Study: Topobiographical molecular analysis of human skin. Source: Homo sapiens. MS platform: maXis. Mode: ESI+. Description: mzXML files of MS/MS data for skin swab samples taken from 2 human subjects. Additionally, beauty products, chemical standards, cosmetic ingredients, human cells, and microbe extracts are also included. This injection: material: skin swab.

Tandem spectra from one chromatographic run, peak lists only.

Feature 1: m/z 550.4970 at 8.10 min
133.085 17
177.111 11
178.113 4
221.138 6
283.175 17
284.180 6
339.325 6
383.356 3
445.389 3
449.386 5
450.385 12
451.391 5
467.413 3
471.365 48
472.369 11
533.441 100
534.445 35
535.449 4

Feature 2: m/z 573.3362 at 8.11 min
95.087 17
142.938 57
149.019 16
157.118 16
239.088 16
265.182 16
273.010 16
283.186 17
334.236 17
449.384 21
450.318 17
453.357 26
493.094 17
493.412 20
494.442 100
527.984 17
536.999 17
571.393 26

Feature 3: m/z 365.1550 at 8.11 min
121.031 19
137.129 17
149.024 100
151.030 17
151.096 35
163.073 31
239.145 18
284.266 17
321.264 17
336.807 17

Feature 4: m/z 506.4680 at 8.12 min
125.135 4
133.085 14
177.112 8
221.140 4
239.148 22
240.150 4
339.323 4
383.354 4
427.334 6
445.389 4
489.415 100
490.417 31
491.420 4
504.396 3

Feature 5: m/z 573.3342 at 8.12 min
131.008 14
142.941 50
159.083 15
211.103 18
227.201 18
269.134 14
362.283 15
383.313 25
431.367 17
449.324 14
449.385 17
450.246 17
453.361 31
454.363 18
494.440 100
495.444 27
496.436 16
571.407 21

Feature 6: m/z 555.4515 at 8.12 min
195.128 8
225.044 7
227.206 9
228.205 7
266.142 7
283.031 7
300.349 11
303.185 7
306.956 8
324.322 8
471.365 32
472.368 100
473.370 34
474.382 14
490.506 7
521.386 8
541.344 8
546.890 8

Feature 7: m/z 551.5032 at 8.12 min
449.381 3
471.366 100
472.368 26
473.372 7
533.440 18

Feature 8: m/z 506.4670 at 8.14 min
109.101 5
123.114 5
133.086 8
134.089 4
151.098 4
177.113 10
199.133 5
239.149 28
240.151 7
277.284 4
283.178 4
339.323 5
340.334 6
383.347 4
489.415 100
490.417 42
491.420 6
492.425 4

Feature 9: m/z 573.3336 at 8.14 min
142.939 39
171.116 25
173.085 22
227.125 23
264.183 22
264.943 23
265.113 27
296.229 25
301.215 23
337.099 22
361.270 35
365.305 22
397.284 23
494.440 100
495.446 84
527.995 25
538.498 25
540.507 23

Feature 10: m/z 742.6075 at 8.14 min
115.110 17
117.088 16
173.152 35
214.160 29
227.126 20
231.194 36
232.202 17
269.720 20
311.295 100
312.295 59
347.278 18
405.321 17
573.299 15
642.513 15
647.466 51
725.534 30
726.546 22
740.697 19

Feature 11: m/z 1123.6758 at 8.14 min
471.359 5
472.369 3
573.306 100
574.306 23
575.307 9
576.295 4
1022.680 3
1121.529 6

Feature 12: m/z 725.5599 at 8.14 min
117.091 59
133.086 100
144.073 43
175.094 46
177.111 87
311.292 59
312.294 44
337.108 43
365.137 75
427.314 46
573.309 68
603.445 60
626.525 47
682.939 43
683.365 56
717.000 81
721.318 79
723.330 53

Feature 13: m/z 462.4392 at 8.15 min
125.132 5
133.085 31
152.100 3
177.111 8
195.122 36
196.126 8
232.123 4
311.834 3
423.322 6
445.389 100
446.392 28
447.399 5
449.381 8
460.398 3

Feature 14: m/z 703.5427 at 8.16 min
124.079 28
133.086 100
155.181 20
177.114 23
178.117 16
311.292 19
312.295 26
313.303 15
333.184 15
365.138 32
377.192 16
449.260 14
573.318 14
603.447 16
694.991 15
699.555 15
700.535 21
701.457 38

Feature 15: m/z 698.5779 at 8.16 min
95.084 8
133.086 14
193.081 7
292.239 7
311.295 100
312.298 23
337.102 15
383.734 9
394.819 8
416.235 10
427.770 7
473.126 14
474.145 8
495.361 14
603.433 11
681.515 29
682.509 12
695.005 18

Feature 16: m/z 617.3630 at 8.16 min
101.059 25
142.940 25
144.941 27
221.080 24
239.088 35
266.103 27
283.111 37
307.172 25
361.281 29
405.293 28
490.814 33
497.380 100
498.383 54
513.367 35
513.407 48
537.367 51
538.469 49
583.469 31

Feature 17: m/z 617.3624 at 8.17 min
107.010 36
142.938 43
227.200 36
239.084 53
283.111 38
327.218 23
361.289 25
371.242 31
376.833 23
377.194 23
497.383 100
498.388 41
513.374 40
518.458 23
537.435 50
538.469 88
539.475 29
615.435 32

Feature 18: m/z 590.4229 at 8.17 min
249.157 4
283.179 10
299.274 4
299.301 3
311.357 4
312.263 4
312.302 5
399.236 4
415.244 4
493.410 78
494.412 18
495.417 7
510.436 100
511.439 26
512.443 11
515.393 10
577.462 5
588.394 4

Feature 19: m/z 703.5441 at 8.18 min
117.091 53
133.083 48
163.076 29
177.115 28
227.129 36
314.205 29
337.105 53
365.136 100
550.308 31
603.441 48
617.340 85
619.346 36
651.400 41
660.970 32
665.477 33
695.004 31
700.521 39
701.523 31

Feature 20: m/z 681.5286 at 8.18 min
117.091 24
133.085 100
177.111 54
183.208 18
311.287 22
337.107 46
365.135 80
366.135 26
382.341 19
493.394 19
598.482 25
603.446 35
617.327 25
672.984 41
673.469 38
678.338 25
678.504 18
679.954 18

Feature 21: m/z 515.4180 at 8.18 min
94.074 26
105.031 43
111.081 27
123.116 26
125.052 25
142.057 31
166.036 27
177.091 100
178.093 28
297.218 27
344.982 23
471.241 27
477.305 28
497.346 25
497.383 25
498.397 16
513.374 20

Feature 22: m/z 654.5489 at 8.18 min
177.109 7
199.167 13
229.137 8
245.138 8
311.293 100
311.389 7
312.295 27
313.318 7
385.239 7
483.377 8
515.392 38
516.398 19
531.360 10
571.311 7
637.493 30
638.482 9
651.444 35
652.438 10

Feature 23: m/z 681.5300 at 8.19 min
133.086 100
135.092 34
137.100 29
177.112 36
337.105 41
338.117 36
365.133 95
366.141 44
515.392 31
549.330 34
559.418 56
598.492 37
603.445 87
604.443 36
629.277 28
673.486 38
679.146 43
679.462 37

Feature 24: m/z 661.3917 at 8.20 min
133.087 28
134.088 15
142.938 19
177.112 34
221.140 40
265.104 22
265.166 16
385.363 18
541.406 67
542.410 31
642.954 31
650.967 54
651.469 74
651.976 30
653.446 38
653.948 26
657.926 21
659.479 100

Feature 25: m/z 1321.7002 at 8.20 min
105.038 45
177.090 100
184.102 40
284.820 40
377.195 85
456.278 44
599.276 55
617.328 56
618.334 84
661.369 42
745.341 67
746.253 40
799.388 42
947.433 64
1200.600 53
1246.837 40
1318.695 75
1319.691 65

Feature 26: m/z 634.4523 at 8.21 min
199.134 6
221.138 6
309.284 5
325.268 6
392.744 5
458.778 6
502.808 5
520.343 5
537.435 34
538.442 12
554.464 100
555.467 28
556.470 8
559.417 19
628.959 6
629.460 15
629.962 7
631.268 5

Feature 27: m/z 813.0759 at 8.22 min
133.086 12
176.093 5
199.170 8
227.201 100
228.206 17
255.230 13
256.227 7
331.177 9
372.219 4
592.305 4
617.322 7
661.368 5
735.533 4
805.015 5
810.550 61
810.737 4
811.053 74
811.552 29

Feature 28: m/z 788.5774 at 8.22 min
89.058 4
97.103 5
133.085 4
183.175 4
227.201 100
228.206 12
255.233 6
287.157 6
366.172 4
420.243 5
617.329 11
618.335 7
687.555 5
688.558 5
691.497 18
692.498 9
771.428 5
786.560 7

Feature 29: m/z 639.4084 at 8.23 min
177.113 4
515.390 8
559.418 100
560.422 35
561.426 8
628.953 8
629.456 7
637.468 9

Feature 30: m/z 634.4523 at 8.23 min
133.086 7
177.112 5
221.139 3
253.289 3
265.165 6
327.202 4
343.317 5
502.816 4
537.434 22
538.440 11
554.462 100
555.466 31
556.466 8
559.415 23
628.951 12
629.460 11
629.958 4

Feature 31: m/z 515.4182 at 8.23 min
123.116 22
133.083 21
135.097 23
150.967 22
158.024 22
163.146 23
177.089 100
203.027 22
215.091 23
215.132 32
233.176 22
277.814 26
377.198 48
380.702 21
411.312 26
451.373 21
467.816 24
495.401 21

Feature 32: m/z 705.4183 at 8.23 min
142.938 21
259.115 11
287.145 19
309.131 12
365.142 22
541.412 18
560.424 10
582.494 9
585.432 100
586.434 51
587.436 10
603.439 15
605.455 10
606.446 19
608.475 11
617.327 16
626.530 12
703.476 10

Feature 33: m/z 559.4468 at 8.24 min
161.136 70
214.109 68
224.112 68
226.194 57
231.025 73
313.276 54
333.190 76
353.229 57
355.284 95
377.223 59
413.184 59
455.331 54
499.361 57
508.863 100
511.329 65
525.385 68
539.445 57
551.886 78

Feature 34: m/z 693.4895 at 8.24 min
125.097 45
171.099 33
175.132 31
227.127 69
228.127 36
313.173 25
351.217 29
397.224 29
398.225 60
417.241 54
484.375 35
485.382 32
559.416 100
595.484 31
655.472 50
689.499 25
691.432 41
691.495 30

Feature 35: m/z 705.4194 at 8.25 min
142.940 15
195.061 11
239.086 13
240.089 10
265.102 15
283.112 7
287.147 7
365.136 16
369.256 7
582.492 9
585.433 100
586.436 43
587.435 18
601.433 8
603.441 12
604.444 15
625.423 7
703.503 9

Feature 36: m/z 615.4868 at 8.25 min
117.090 24
133.086 44
141.109 18
177.112 25
221.140 18
227.203 15
283.255 17
331.193 14
400.265 14
537.432 100
538.440 39
606.947 19
607.451 21
607.948 16
609.410 23
612.436 17
613.310 16
613.903 22

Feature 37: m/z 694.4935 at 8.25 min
149.053 73
157.118 64
187.114 70
213.127 79
216.145 79
227.122 100
228.139 64
237.108 70
277.873 73
323.145 76
396.301 67
399.216 70
425.220 70
475.133 64
559.415 94
595.496 73
619.410 91
686.018 70

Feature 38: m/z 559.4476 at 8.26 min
174.987 46
193.123 40
199.123 42
208.032 40
209.097 38
227.128 77
247.159 48
265.169 40
314.275 42
315.249 38
359.262 42
396.222 42
431.256 42
508.870 79
509.350 100
509.874 48
511.318 71
513.327 44

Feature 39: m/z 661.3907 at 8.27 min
142.938 21
193.044 11
195.060 11
239.087 18
265.102 15
283.110 12
287.147 10
309.129 12
359.174 7
361.269 7
497.379 10
541.407 100
542.411 41
557.395 18
581.466 26
582.408 9
582.492 13
583.491 9

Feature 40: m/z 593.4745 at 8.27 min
102.068 20
131.071 19
133.087 67
177.110 25
199.166 23
215.130 21
289.161 21
378.227 18
510.431 26
511.431 19
515.391 56
550.902 26
552.881 33
584.926 100
585.431 75
587.898 19
591.398 19
591.889 22

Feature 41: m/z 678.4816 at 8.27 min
117.092 3
164.985 4
283.268 4
310.186 3
337.109 6
338.104 6
365.135 13
366.136 4
371.228 4
519.367 3
581.459 21
582.474 10
583.482 3
598.390 4
598.489 100
599.490 50
600.498 7
603.443 38

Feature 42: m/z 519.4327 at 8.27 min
115.111 24
159.136 18
173.155 26
174.157 15
177.091 23
231.194 20
243.174 30
269.718 32
301.219 23
347.276 18
356.784 16
414.824 15
510.893 100
511.395 65
511.899 23
512.392 20
513.371 66
513.873 39

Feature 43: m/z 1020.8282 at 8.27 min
115.110 45
117.089 56
167.101 34
173.152 100
179.183 31
201.111 33
255.254 36
261.106 33
283.258 31
289.240 52
383.204 33
405.327 42
705.381 42
735.269 36
813.122 38
904.081 39
1003.746 36
1004.758 45

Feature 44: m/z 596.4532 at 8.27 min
102.068 14
133.084 12
265.170 9
515.395 16
516.397 14
550.404 19
550.907 9
551.412 7
584.927 38
585.429 36
585.929 23
586.432 9
587.410 13
587.912 10
593.444 100
593.943 100
594.445 88
594.943 19

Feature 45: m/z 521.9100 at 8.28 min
115.112 19
117.093 14
173.153 38
214.156 12
231.195 22
233.174 14
243.174 12
272.195 24
484.368 15
510.892 100
511.395 47
511.897 29
513.370 51
513.875 35
514.372 16
519.407 53
519.908 47
520.408 24

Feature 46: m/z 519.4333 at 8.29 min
115.112 17
117.091 14
173.154 40
175.135 13
177.093 27
231.197 27
233.176 15
269.719 48
289.238 15
298.740 28
299.243 10
327.760 10
510.889 85
511.394 100
511.897 23
512.397 14
513.368 54
513.878 27

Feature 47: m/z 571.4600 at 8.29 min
124.079 15
133.085 39
155.099 14
177.112 26
265.157 11
430.031 11
436.777 18
528.392 16
528.897 21
530.873 15
531.373 20
534.395 13
544.021 10
562.917 100
563.421 40
563.915 37
565.394 20
565.893 12

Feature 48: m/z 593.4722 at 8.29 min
124.080 35
133.083 100
159.098 26
177.114 28
228.202 38
280.275 28
309.130 27
355.076 30
421.820 30
465.244 30
494.424 28
515.391 53
525.279 43
555.356 30
584.930 68
585.430 46
590.743 30
591.891 75

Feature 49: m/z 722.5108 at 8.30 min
109.100 5
117.092 4
214.159 3
227.199 26
228.204 9
283.268 5
445.286 3
598.491 5
625.489 14
626.520 7
627.520 7
642.514 100
643.518 40
644.520 13
645.532 4
647.466 15
713.977 4
719.471 13

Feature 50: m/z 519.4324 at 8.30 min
115.112 15
173.153 24
174.158 13
231.197 18
241.200 11
243.177 8
269.719 15
272.199 17
298.741 11
330.240 11
467.808 9
510.892 100
511.394 68
511.894 26
512.401 10
513.369 35
513.869 34
514.371 10

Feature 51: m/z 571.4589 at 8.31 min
124.081 18
133.088 60
155.100 15
222.152 18
337.110 17
437.787 20
528.389 29
529.408 22
530.869 25
554.420 16
562.914 100
563.413 42
563.921 40
565.392 22
565.896 16
566.400 22
566.904 28
568.437 18

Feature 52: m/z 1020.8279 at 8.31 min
115.113 20
117.091 22
173.155 100
174.155 27
232.196 27
233.172 20
308.204 15
348.276 17
440.833 17
653.335 15
749.394 20
795.441 22
837.478 15
881.488 45
882.478 34
927.597 40
929.615 37
1004.752 16

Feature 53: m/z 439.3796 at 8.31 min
95.088 88
99.040 60
105.069 51
106.070 46
109.108 63
119.081 84
120.086 63
121.064 51
123.081 49
133.085 56
133.101 91
135.082 53
149.095 100
171.118 46
187.147 56
235.147 58
239.142 65
257.189 51

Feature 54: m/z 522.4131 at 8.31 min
115.113 45
117.091 39
173.154 58
174.157 25
231.198 28
243.175 55
269.721 21
272.196 26
330.240 21
484.367 25
510.889 92
511.395 100
511.894 27
513.368 88
513.874 100
519.406 74
519.905 70
520.406 37

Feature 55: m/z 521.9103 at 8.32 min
115.112 23
117.092 24
173.153 52
231.195 33
233.173 22
269.719 24
272.194 16
298.746 19
405.322 18
510.890 100
511.393 70
511.896 43
513.371 64
513.871 47
514.376 28
519.405 88
519.905 25
520.408 21

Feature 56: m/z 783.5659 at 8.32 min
117.092 3
127.146 3
133.086 5
184.078 3
215.164 3
546.309 4
578.231 3
669.515 3
686.542 82
687.542 32
688.553 9
690.253 3
691.037 3
691.433 3
691.497 100
692.495 7
707.461 4
708.467 3

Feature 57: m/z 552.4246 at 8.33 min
133.086 17
232.132 7
406.753 8
506.380 18
506.879 14
507.387 12
511.839 12
539.502 9
540.902 52
541.400 54
541.919 12
543.377 14
543.881 10
549.416 54
549.919 100
550.416 23
550.621 11
550.920 12

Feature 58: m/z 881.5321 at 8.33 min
265.108 10
307.845 9
629.459 15
647.471 11
675.491 10
749.405 47
761.539 100
762.541 57
763.535 14
779.554 34
780.548 79
781.553 40
782.559 22
783.548 11
793.433 27
794.429 20
801.587 19
879.413 10

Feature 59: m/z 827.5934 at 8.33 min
466.115 3
730.568 100
731.570 29
732.570 13
735.524 89
735.625 3
736.529 7

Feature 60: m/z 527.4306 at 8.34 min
102.068 7
133.087 11
177.112 12
384.737 7
392.750 8
393.247 9
395.225 14
518.889 100
519.390 52
519.890 18
520.396 9
521.367 29
521.866 15
522.377 8
524.362 24
524.859 21
525.360 7
525.414 7

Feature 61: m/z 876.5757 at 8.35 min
761.539 6
774.594 4
775.596 9
776.602 7
779.549 100
780.555 36
781.555 10
782.559 3
793.438 4

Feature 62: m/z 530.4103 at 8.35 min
133.086 20
141.117 12
177.108 14
484.369 27
485.366 10
493.391 10
515.406 12
518.887 69
519.392 71
519.896 31
521.365 37
521.866 15
522.370 12
525.282 14
527.402 100
527.905 95
528.407 40
528.903 10

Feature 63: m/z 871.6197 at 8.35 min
109.084 3
113.135 4
141.113 4
533.393 4
556.392 4
710.666 4
751.498 6
774.593 100
775.596 42
776.598 11
777.614 5
779.551 68
780.554 12
854.555 10
869.398 6
869.588 5
869.629 4
869.676 4

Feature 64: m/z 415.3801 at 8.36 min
95.084 56
109.107 79
115.054 62
119.082 59
133.087 56
134.110 56
151.006 68
166.097 62
182.111 62
197.133 59
216.130 65
301.280 59
315.316 71
317.287 59
397.323 100
399.323 62
401.332 59
413.262 94

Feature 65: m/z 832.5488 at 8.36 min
717.515 10
718.515 3
731.569 11
735.522 100
736.526 52
737.537 18
738.516 4
830.640 5

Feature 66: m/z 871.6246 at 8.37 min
119.127 9
127.148 9
163.080 11
185.895 9
191.031 9
269.715 11
278.171 10
291.217 9
423.299 10
478.946 9
774.593 91
775.595 56
776.600 27
778.491 9
779.548 100
780.551 17
869.418 11
869.653 11

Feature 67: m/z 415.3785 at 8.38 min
109.100 48
117.070 50
123.940 59
145.101 45
151.101 50
155.012 52
157.101 55
158.104 59
161.096 45
181.106 55
190.128 50
216.203 45
255.216 45
271.933 48
380.348 50
396.432 68
397.341 50
413.267 100

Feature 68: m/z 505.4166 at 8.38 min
133.085 12
177.118 7
218.128 7
289.157 8
323.188 9
373.217 7
429.725 7
467.302 8
488.873 8
496.876 100
497.378 36
497.745 8
497.879 15
498.378 12
499.359 38
499.859 22
500.860 7
503.844 7

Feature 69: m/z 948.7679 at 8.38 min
89.064 37
133.085 48
159.136 39
161.113 37
233.078 37
261.206 43
309.193 41
321.133 43
429.392 37
441.276 39
529.325 37
617.374 39
811.433 43
868.598 41
931.682 100
932.692 85
945.530 43
946.655 41

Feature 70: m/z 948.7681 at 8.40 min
133.086 38
146.054 22
161.116 26
167.177 23
175.097 26
221.142 23
265.157 29
288.141 26
481.259 22
507.197 22
552.325 22
590.453 25
603.320 21
646.437 25
891.606 23
931.703 100
932.705 41
946.708 23

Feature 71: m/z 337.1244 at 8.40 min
95.084 52
109.101 48
121.101 55
135.139 52
139.113 45
142.126 62
151.067 55
153.137 52
170.890 52
191.183 45
198.186 50
211.213 48
226.221 100
256.169 52
279.264 48
321.311 86
322.315 62
328.409 50

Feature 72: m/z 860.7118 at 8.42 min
111.118 45
133.085 37
151.116 43
180.986 49
185.007 39
245.106 39
258.168 39
281.004 53
327.031 41
372.369 49
445.370 39
473.419 49
596.497 39
736.526 39
753.740 39
821.244 43
843.643 100
858.660 65

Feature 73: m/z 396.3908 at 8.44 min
105.070 40
107.086 30
119.085 38
131.088 29
133.102 67
145.101 67
147.116 39
151.145 27
159.118 59
165.164 30
173.132 27
241.197 43
255.209 47
287.267 33
299.270 32
329.320 46
393.299 34
394.299 100

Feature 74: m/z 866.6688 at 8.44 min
115.117 35
117.088 31
145.104 32
167.116 34
169.984 37
185.137 34
219.095 39
239.136 32
279.207 32
321.133 37
413.269 39
477.359 56
557.364 32
845.660 39
862.671 100
863.673 66
864.608 40
864.689 37
